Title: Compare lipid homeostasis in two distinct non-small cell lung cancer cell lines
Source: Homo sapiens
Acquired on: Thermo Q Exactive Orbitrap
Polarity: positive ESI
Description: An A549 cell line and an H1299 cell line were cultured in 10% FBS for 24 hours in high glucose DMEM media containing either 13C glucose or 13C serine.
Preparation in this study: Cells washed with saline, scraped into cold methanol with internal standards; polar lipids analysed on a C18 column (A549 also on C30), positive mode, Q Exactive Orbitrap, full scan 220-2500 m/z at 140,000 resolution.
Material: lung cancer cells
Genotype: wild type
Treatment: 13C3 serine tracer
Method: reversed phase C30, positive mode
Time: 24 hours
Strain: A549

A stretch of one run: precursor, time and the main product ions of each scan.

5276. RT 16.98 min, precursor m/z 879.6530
63.9681; 3
116.9678; 45
195.0359; 100
235.8053; 4
366.8291; 5
686.4728; 4
696.0869; 4

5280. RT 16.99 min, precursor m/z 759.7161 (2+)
59.0606; 43
74.0964; 100
75.0995; 9
91.9915; 13
105.0700; 11
254.5969; 7
384.3269; 10
385.3283; 10
415.3734; 11
673.8171; 8

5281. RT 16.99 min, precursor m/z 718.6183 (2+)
105.0697; 100
106.0732; 35
184.0729; 98
384.3260; 43
385.3296; 72
386.3335; 58
387.3436; 65
388.3468; 53
401.3535; 25
402.3541; 29

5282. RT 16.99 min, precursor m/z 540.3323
91.9979; 100
173.9545; 65
173.9719; 76
453.8029; 72

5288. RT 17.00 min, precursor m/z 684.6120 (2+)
105.0699; 51
117.0698; 26
131.0853; 27
382.3858; 32
383.3885; 40
384.3251; 82
385.3289; 100
386.3417; 23
402.3562; 36
648.6370; 37

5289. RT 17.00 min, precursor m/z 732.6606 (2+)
105.0698; 62
384.3254; 70
385.3288; 58
386.3372; 69
387.3446; 100
388.3477; 65
401.3523; 34
402.3557; 24
403.3621; 22
404.3703; 25

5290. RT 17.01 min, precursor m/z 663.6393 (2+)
100.1120; 62
117.1385; 12
202.3409; 4
364.3545; 20
379.3663; 8
381.3832; 100
439.1994; 10
495.2659; 20
551.3256; 12
645.6283; 36

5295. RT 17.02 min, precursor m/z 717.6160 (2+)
105.0698; 100
122.0967; 23
131.0853; 22
384.3256; 86
385.3283; 63
386.3408; 79
387.3448; 99
401.3529; 38
402.3568; 31
404.3716; 27

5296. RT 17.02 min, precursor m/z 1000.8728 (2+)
105.0696; 31
131.0853; 26
285.0104; 18
355.2962; 17
384.3251; 100
385.3261; 68
401.3520; 51
402.3550; 50
496.0465; 16
666.5995; 24

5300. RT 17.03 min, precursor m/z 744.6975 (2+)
60.0810; 18
105.0698; 42
122.0965; 8
131.0856; 11
355.2990; 8
384.3256; 69
386.3412; 100
401.3524; 31
403.3680; 27
667.6150; 9

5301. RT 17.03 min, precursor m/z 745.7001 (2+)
60.0808; 26
105.0698; 65
384.3252; 100
385.3282; 62
386.3408; 77
387.3438; 90
401.3540; 48
402.3545; 32
403.3672; 19
404.3720; 25

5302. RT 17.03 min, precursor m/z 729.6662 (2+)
105.0697; 56
117.0700; 22
131.0853; 26
384.3253; 100
385.3280; 61
386.3406; 35
401.3520; 43
402.3539; 19
412.3578; 34
429.3820; 15

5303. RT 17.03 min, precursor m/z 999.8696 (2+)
91.0573; 12
105.0699; 16
117.0696; 12
131.0849; 15
145.1012; 7
299.0620; 7
355.3004; 17
384.3253; 100
401.3517; 57
665.5937; 18

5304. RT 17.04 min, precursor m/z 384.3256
52.9276; 32
57.0698; 48
59.0492; 100
73.0283; 45
103.0753; 75
121.0638; 51
246.1245; 46
266.0505; 47
384.3257; 83

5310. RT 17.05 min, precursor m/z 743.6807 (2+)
58.0651; 25
59.0605; 100
105.0695; 11
202.5134; 10
384.3251; 16
385.3304; 18
386.3414; 26
387.3431; 28
401.3478; 11
402.3532; 16

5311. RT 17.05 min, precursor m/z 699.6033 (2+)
105.0696; 100
117.0696; 29
131.0853; 25
213.1643; 16
382.3115; 36
384.3253; 92
400.3623; 17
401.3506; 28
417.3466; 38
698.0975; 17

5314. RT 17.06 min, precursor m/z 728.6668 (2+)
105.0697; 30
117.0699; 12
131.0852; 15
145.1010; 9
355.2983; 16
367.2991; 7
384.3255; 100
386.3430; 16
401.3519; 46
665.5941; 9

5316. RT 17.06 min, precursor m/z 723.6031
59.0492; 2
59.0604; 1
90.0935; 1
356.1076; 1
388.0529; 1
394.0006; 1
436.4286; 1
552.9043; 1
723.5983; 100

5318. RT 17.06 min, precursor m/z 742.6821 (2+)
58.0653; 83
105.0697; 42
131.0863; 8
384.3260; 70
386.3414; 100
401.3513; 22
403.3656; 25
418.8949; 9
558.7080; 9
696.5488; 8

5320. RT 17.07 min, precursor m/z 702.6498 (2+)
105.0698; 52
117.0697; 21
131.0854; 28
355.2997; 16
358.3095; 55
375.3366; 12
384.3255; 99
385.3289; 100
401.3522; 46
402.3552; 44

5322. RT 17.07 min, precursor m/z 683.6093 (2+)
100.1120; 52
105.0697; 32
131.0854; 22
365.3598; 18
381.3833; 38
382.3861; 65
383.3892; 44
384.3253; 100
401.3520; 30
647.6346; 72

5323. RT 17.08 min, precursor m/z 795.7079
111.0915; 100

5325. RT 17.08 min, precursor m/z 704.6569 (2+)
105.0698; 60
358.3090; 38
359.3123; 68
360.3160; 44
384.3247; 27
385.3289; 100
386.3327; 85
387.3365; 37
402.3557; 39
403.3578; 40

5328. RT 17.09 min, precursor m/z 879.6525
116.9679; 41
152.9886; 3
195.0358; 100

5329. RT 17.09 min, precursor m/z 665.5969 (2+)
83.0854; 5
100.1119; 100
117.1385; 22
364.3567; 24
366.3721; 21
381.3832; 94
383.3989; 96
647.6440; 65

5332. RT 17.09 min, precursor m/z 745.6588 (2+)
60.0809; 24
105.0697; 67
384.3253; 76
385.3291; 56
386.3409; 82
387.3441; 100
401.3519; 39
402.3558; 31
403.3660; 17
404.3711; 28

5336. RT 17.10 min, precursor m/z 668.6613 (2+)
100.1120; 20
105.0699; 100
106.0732; 19
131.0853; 16
384.3264; 24
384.4012; 16
385.3293; 32
386.3422; 53
387.3442; 73
650.6552; 21

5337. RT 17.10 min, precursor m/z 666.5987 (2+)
100.1119; 100
101.1153; 17
117.1385; 19
365.3602; 18
367.3757; 16
381.3831; 47
382.3865; 66
383.3990; 46
384.4021; 67
648.6472; 78

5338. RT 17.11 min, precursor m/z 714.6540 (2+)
105.0699; 72
111.7285; 15
168.2783; 15
249.3984; 17
384.3248; 63
386.3416; 100
401.3517; 21
403.3641; 17
414.3687; 19
415.3765; 35

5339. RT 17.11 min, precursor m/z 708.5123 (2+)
104.9127; 14
373.3258; 15
409.8330; 15
425.7230; 16
439.2032; 49
484.3753; 16
484.7052; 16
495.2642; 100
551.3292; 63
607.3911; 40

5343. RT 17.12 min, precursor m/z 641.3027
77.9855; 53
88.9490; 50
91.9986; 100
102.9780; 57
105.0695; 67
272.1838; 59

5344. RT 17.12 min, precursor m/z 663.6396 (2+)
100.1119; 53
117.1387; 12
299.1892; 6
364.3565; 22
381.3833; 100
383.3990; 12
439.2010; 12
495.2661; 28
551.3257; 15
645.6257; 30

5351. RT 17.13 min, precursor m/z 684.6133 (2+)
105.0698; 71
117.0697; 27
131.0855; 30
382.3898; 34
383.3918; 36
384.3245; 85
385.3282; 100
386.3413; 41
402.3540; 32
648.6378; 47

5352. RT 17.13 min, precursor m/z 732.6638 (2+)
105.0698; 56
106.0731; 20
384.3260; 41
385.3289; 56
386.3373; 70
387.3445; 100
388.3475; 63
402.3550; 22
403.3621; 28
404.3719; 22

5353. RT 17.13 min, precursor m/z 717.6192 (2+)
105.0698; 69
131.0854; 15
384.3255; 53
385.3287; 53
386.3413; 73
387.3445; 100
401.3522; 24
402.3558; 24
403.3671; 18
404.3705; 19

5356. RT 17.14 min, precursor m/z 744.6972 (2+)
60.0809; 15
105.0697; 40
117.0698; 8
131.0855; 10
355.2991; 8
384.3254; 62
386.3410; 100
401.3518; 25
403.3674; 24
667.6125; 9

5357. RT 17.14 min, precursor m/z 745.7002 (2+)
60.0809; 26
105.0698; 61
384.3253; 63
385.3290; 58
386.3407; 92
387.3444; 100
401.3523; 30
402.3557; 29
403.3672; 19
404.3712; 26

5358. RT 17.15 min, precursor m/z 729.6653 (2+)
105.0697; 56
117.0696; 23
131.0854; 23
384.3254; 100
385.3284; 39
386.3405; 73
401.3511; 37
403.3671; 20
412.3565; 27
429.3831; 17

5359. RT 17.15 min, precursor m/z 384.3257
50.0239; 52
57.0704; 69
59.0491; 73
91.9975; 62
103.0754; 100
104.9161; 56
118.8763; 61
173.8636; 82
272.0229; 71

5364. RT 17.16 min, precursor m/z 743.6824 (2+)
58.0653; 57
59.0605; 100
105.0697; 24
384.3239; 10
385.3279; 23
386.3408; 36
387.3436; 47
401.3513; 14
402.3540; 14
403.3666; 8

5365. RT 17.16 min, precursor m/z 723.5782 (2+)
59.0605; 100
60.3442; 46
92.3009; 49
96.0033; 48
117.9267; 56
118.4120; 45
143.1539; 49
248.9160; 50
350.7367; 50
605.9403; 56

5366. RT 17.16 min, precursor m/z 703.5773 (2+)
105.0697; 41
131.0854; 18
184.0732; 100
358.3098; 26
359.3132; 28
384.3250; 36
385.3289; 75
386.3330; 41
401.3520; 19
402.3558; 32

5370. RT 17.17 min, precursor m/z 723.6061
59.0605; 3
81.1048; 2
91.9988; 3
93.0379; 1
277.0988; 2
352.9106; 1
483.3545; 2
578.5991; 2
644.4991; 2
723.5959; 100

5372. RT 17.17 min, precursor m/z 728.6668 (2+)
105.0699; 43
117.0699; 13
122.0965; 8
131.0854; 18
355.2990; 15
367.2974; 8
384.3255; 100
386.3416; 27
401.3524; 49
665.5953; 7

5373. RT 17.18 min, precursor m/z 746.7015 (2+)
105.0698; 20
117.0697; 8
131.0853; 15
145.1010; 5
355.2987; 12
367.2991; 6
384.3253; 100
387.3439; 5
401.3518; 54
665.5965; 15

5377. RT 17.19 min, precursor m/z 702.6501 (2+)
105.0697; 62
117.0697; 27
131.0853; 30
356.3024; 15
358.3097; 41
384.3254; 99
385.3286; 100
386.3413; 14
401.3519; 43
402.3553; 42

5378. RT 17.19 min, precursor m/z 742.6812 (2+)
58.0653; 100
105.0697; 33
117.0692; 7
131.0854; 9
355.2992; 8
384.3253; 52
386.3412; 89
401.3526; 25
403.3665; 21
667.6093; 9

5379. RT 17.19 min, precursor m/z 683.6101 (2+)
100.1119; 52
105.0698; 51
131.0851; 24
365.3612; 18
381.3833; 31
382.3868; 75
383.3895; 57
384.3256; 100
401.3519; 32
647.6354; 74

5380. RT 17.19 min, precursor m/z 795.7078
111.0916; 100

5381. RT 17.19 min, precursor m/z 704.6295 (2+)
86.0963; 7
105.0697; 7
184.0732; 100
185.0767; 13
359.3123; 5
385.3298; 9
386.3337; 7
387.3384; 5
403.3584; 5
704.6342; 14

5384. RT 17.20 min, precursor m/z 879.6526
116.9678; 48
152.9890; 3
195.0359; 100

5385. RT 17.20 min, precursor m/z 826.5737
86.0963; 7
91.9918; 5
184.0732; 100
355.8570; 3
796.5640; 3

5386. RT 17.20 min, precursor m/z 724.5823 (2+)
91.9978; 24
100.1121; 60
117.1387; 15
364.3575; 15
366.3752; 25
377.4802; 13
381.3820; 100
383.3992; 71
647.6416; 90
732.7609; 15

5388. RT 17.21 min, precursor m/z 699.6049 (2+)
105.0698; 75
117.0694; 23
122.0962; 32
131.0853; 34
382.3083; 42
384.3245; 100
399.3361; 37
400.3582; 19
401.3476; 23
417.3499; 23

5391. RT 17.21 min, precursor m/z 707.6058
89.0064; 1
91.9978; 1
184.0732; 8
185.0773; 1
307.9202; 1
354.2792; 1
370.2098; 1
707.6048; 100

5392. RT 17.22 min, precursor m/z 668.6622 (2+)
100.1119; 29
105.0697; 100
106.0731; 21
383.3913; 19
384.3258; 24
384.3988; 19
385.3292; 38
386.3409; 54
387.3443; 75
650.6533; 31

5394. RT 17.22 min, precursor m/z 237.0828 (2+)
116.9678; 100
134.9785; 10
152.9890; 4
195.0359; 38

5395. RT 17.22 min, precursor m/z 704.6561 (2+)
86.0963; 8
105.0698; 5
184.0732; 100
185.0769; 15
385.3289; 5
386.3338; 5
403.3571; 3

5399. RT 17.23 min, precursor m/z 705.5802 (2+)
86.0962; 6
124.9997; 3
184.0732; 100
185.0763; 7

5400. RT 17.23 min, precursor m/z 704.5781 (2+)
86.0962; 9
105.0694; 4
124.9996; 4
184.0732; 100
185.0765; 14
385.3298; 6
386.3331; 8
387.3415; 3

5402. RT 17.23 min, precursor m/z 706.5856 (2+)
86.0963; 7
184.0732; 100
185.0770; 6

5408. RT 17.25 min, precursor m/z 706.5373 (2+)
86.0964; 7
184.0732; 100
185.0767; 4

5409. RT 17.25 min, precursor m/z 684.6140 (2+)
100.1120; 36
105.0697; 99
117.0697; 31
131.0854; 29
383.3907; 29
384.3254; 100
385.3264; 62
386.3405; 90
402.3541; 40
648.6339; 33

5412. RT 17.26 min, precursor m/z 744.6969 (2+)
60.0809; 15
105.0696; 39
117.0697; 7
131.0855; 9
355.2974; 7
384.3253; 57
386.3409; 100
401.3518; 28
403.3674; 30
667.6143; 9

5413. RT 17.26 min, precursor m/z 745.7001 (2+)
60.0809; 25
105.0697; 57
384.3256; 57
385.3285; 55
386.3413; 87
387.3445; 100
401.3523; 25
402.3557; 29
403.3660; 16
404.3705; 25

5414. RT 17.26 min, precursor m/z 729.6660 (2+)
105.0696; 72
117.0695; 23
122.0960; 17
131.0851; 25
384.3252; 100
385.3285; 23
386.3409; 78
401.3536; 41
403.3665; 23
412.3569; 29

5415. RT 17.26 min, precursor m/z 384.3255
57.0698; 60
59.0493; 77
91.9915; 100
103.0752; 87
272.0434; 44
384.3257; 72

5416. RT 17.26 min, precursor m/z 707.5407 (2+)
86.0964; 7
124.9998; 4
184.0732; 100
185.0770; 14

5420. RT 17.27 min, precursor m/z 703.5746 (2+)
86.0963; 8
105.0697; 11
131.0855; 5
184.0732; 100
358.3097; 5
359.3130; 8
384.3249; 9
385.3289; 20
386.3332; 11
402.3549; 8

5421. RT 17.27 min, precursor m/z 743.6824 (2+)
58.0653; 95
59.0605; 100
105.0700; 24
384.3267; 29
385.3276; 22
386.3415; 41
387.3444; 54
402.3549; 12
403.3658; 12
404.3695; 15

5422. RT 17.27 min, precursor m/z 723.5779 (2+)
59.0493; 19
59.0605; 100
68.1023; 19
222.7811; 19
266.1259; 19
309.2250; 23
440.4283; 21
456.1930; 21
691.8988; 21
716.1454; 22

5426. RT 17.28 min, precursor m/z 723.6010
59.0606; 5
71.0485; 2
106.0355; 2
164.1797; 2
281.0661; 2
355.0743; 2
547.7000; 2
575.3350; 2
627.6252; 2
723.5966; 100

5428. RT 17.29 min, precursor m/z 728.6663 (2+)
105.0698; 53
122.0962; 13
131.0854; 15
146.9815; 14
355.2999; 17
384.3256; 100
386.3413; 54
400.3179; 12
401.3511; 42
417.3460; 17

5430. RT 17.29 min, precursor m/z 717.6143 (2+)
105.0697; 76
131.0853; 19
384.3254; 51
385.3287; 56
386.3409; 71
387.3441; 100
401.3521; 24
402.3544; 28
403.3673; 19
404.3708; 23

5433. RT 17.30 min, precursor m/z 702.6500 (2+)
105.0697; 45
117.0696; 21
131.0853; 25
355.2999; 15
358.3092; 43
384.3252; 99
385.3286; 100
401.3517; 45
402.3551; 46
666.6000; 14

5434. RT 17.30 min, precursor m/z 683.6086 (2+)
100.1119; 60
105.0698; 51
131.0854; 22
365.3594; 22
381.3827; 36
382.3861; 93
383.3889; 59
384.3253; 100
401.3517; 41
647.6348; 79

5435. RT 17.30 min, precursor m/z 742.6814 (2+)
58.0653; 100
105.0697; 34
117.0695; 6
131.0854; 12
355.2981; 5
384.3248; 48
386.3408; 85
401.3532; 26
403.3684; 23
667.6110; 6

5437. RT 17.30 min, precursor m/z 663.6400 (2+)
100.1118; 78
117.1385; 22
364.3551; 30
381.3834; 100
383.4000; 24
397.3778; 19
439.2030; 24
495.2650; 46
551.3290; 18
645.6270; 42

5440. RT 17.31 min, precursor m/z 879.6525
116.9678; 41
134.9780; 3
152.9895; 4
195.0359; 100

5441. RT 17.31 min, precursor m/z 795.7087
111.0915; 100

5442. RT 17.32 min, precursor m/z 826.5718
86.0963; 8
91.9912; 4
184.0732; 100

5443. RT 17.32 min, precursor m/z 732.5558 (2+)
105.0697; 58
184.0732; 26
384.3254; 35
385.3286; 52
386.3376; 68
387.3443; 100
388.3475; 54
402.3556; 26
403.3632; 23
404.3697; 21

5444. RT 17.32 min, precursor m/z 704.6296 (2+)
86.0961; 7
105.0698; 9
184.0731; 100
185.0770; 12
359.3138; 7
385.3289; 11
386.3308; 12
402.3532; 5
403.3571; 5
704.6292; 12

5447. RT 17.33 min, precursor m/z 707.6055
86.0963; 6
124.9997; 3
184.0731; 84
185.0765; 11
707.6044; 100

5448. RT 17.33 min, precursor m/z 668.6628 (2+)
100.1119; 56
105.0698; 100
382.3865; 29
383.3918; 28
384.4002; 28
385.3297; 42
385.4039; 27
386.3412; 51
387.3443; 80
650.6514; 48

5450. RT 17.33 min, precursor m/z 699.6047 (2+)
105.0696; 88
117.0699; 18
131.0851; 23
142.1344; 15
245.1817; 15
382.3088; 25
384.3257; 100
399.3367; 26
400.3579; 23
401.3516; 32

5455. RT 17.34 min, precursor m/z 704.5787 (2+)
86.0962; 10
105.0700; 10
184.0731; 100
185.0770; 12
359.3130; 12
384.3262; 7
385.3297; 19
386.3326; 13
387.3383; 8
402.3551; 7

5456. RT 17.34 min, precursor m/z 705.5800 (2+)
86.0963; 6
105.0698; 4
124.9998; 5
184.0732; 100
185.0768; 8
386.3338; 3

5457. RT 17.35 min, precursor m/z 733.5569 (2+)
105.0697; 47
106.0730; 23
184.0731; 100
384.3264; 26
385.3288; 47
386.3348; 59
387.3434; 81
388.3470; 69
389.3502; 25
402.3552; 24

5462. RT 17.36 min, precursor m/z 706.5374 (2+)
86.0963; 7
124.9996; 3
184.0732; 100

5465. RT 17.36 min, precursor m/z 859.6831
89.8812; 12
100.1120; 30
116.9678; 55
133.1121; 13
195.0359; 100
381.3831; 34
383.3998; 37
429.3741; 13
593.7039; 13
647.6401; 45

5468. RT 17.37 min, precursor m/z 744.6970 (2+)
60.0810; 17
105.0698; 42
117.0700; 8
131.0853; 8
355.2992; 8
384.3254; 67
386.3411; 100
401.3524; 30
403.3680; 25
667.6148; 9

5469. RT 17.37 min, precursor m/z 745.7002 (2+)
60.0809; 22
105.0698; 68
384.3257; 62
385.3290; 63
386.3408; 84
387.3443; 100
401.3528; 33
402.3559; 32
403.3677; 21
404.3712; 24

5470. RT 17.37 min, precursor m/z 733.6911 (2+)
105.0697; 23
184.0732; 100
185.0767; 13
384.3243; 12
385.3292; 26
386.3340; 25
387.3421; 32
388.3475; 35
389.3511; 14
402.3548; 14

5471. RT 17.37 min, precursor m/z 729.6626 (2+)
105.0698; 70
117.0700; 26
131.0853; 32
384.3262; 100
385.3295; 42
386.3412; 58
401.3540; 60
402.3544; 30
403.3657; 21
412.3571; 45

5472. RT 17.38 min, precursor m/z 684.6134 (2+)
100.1117; 41
105.0697; 81
117.0698; 31
131.0856; 33
382.3836; 45
383.3902; 40
384.3254; 100
385.3292; 93
386.3417; 46
648.6419; 61

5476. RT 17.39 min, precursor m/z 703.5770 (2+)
105.0697; 47
131.0852; 18
184.0732; 100
358.3098; 29
359.3128; 33
384.3251; 45
385.3287; 88
386.3321; 49
401.3523; 22
402.3549; 38

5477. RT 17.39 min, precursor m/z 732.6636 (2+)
105.0697; 46
184.0732; 100
384.3256; 28
385.3290; 42
386.3372; 53
387.3444; 72
388.3477; 45
402.3551; 18
403.3618; 19
404.3709; 18

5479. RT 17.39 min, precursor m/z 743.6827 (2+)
58.0653; 54
59.0605; 100
105.0698; 23
384.3247; 22
385.3280; 30
386.3403; 26
387.3431; 35
402.3573; 10
403.3667; 12
404.3719; 11

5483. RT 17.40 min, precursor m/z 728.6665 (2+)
105.0698; 36
117.0697; 12
131.0851; 14
146.9813; 7
355.2975; 13
384.3256; 100
386.3402; 27
401.3519; 40
417.3471; 7
665.5913; 11
